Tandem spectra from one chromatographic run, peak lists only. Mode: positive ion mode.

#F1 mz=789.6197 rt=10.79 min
184.0732 100
605.5447 17
117.0671 16
132.1040 16
148.0322 16
192.1584 16
462.7079 16
168.0367 14
226.9541 14
227.2027 14
448.9655 14
233.0258 14
140.0665 13
153.9826 13
162.1191 13
186.0787 13
261.0661 13
287.7041 13

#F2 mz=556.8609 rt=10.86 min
226.9496 100
298.6781 55
459.1961 54
183.2104 50
265.9813 50
316.8525 49
158.9635 46
175.0009 46
245.0982 45
150.9808 45
185.8893 45
244.8461 45
490.2075 45
262.8294 43
168.0370 42
233.0281 42
303.8155 42
160.0355 41

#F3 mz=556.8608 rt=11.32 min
216.9234 100
226.9448 91
135.0066 86
162.9959 70
299.9532 60
82.9463 58
245.0507 54
312.7813 50
324.8059 50
341.1022 50
160.1004 49
374.1759 49
184.8954 48
428.7932 48
158.9624 47
327.2144 47
423.0497 47
104.0081 47

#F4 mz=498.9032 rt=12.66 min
226.9505 100
243.9393 23
167.0051 22
158.9639 21
176.0632 19
216.0351 15
197.0753 14
133.0860 14
362.9246 13
429.0286 13
323.1534 13
282.3145 13
102.0450 12
238.8577 12
227.9565 12
287.0303 12
291.1892 12
359.0214 12

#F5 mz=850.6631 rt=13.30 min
184.0729 100
807.9954 18
850.6740 18
226.9506 16
605.5501 16
414.3774 13
322.8813 13
848.6523 13
476.1926 13
580.7174 13
146.9842 12
410.8764 12
388.2254 12
788.5531 12
243.9504 12
262.8998 12
59.0067 11
338.9542 11

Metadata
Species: Homo sapiens
Mass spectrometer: maXis
Preparation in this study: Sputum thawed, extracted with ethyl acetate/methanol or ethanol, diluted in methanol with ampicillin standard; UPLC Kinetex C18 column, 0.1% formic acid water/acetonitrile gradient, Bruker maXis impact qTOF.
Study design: Cross-sectional and some longitudinal sputum samples from adult patients were profiled by untargeted LC-MS/MS to relate sputum metabolome to disease severity and microbiome. Samples were extracted with ethyl acetate/methanol and with ethanol.
Material: mouth rinse
Method: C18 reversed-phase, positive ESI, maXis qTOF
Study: Cross Sectional CF Sputum Samples
Accession: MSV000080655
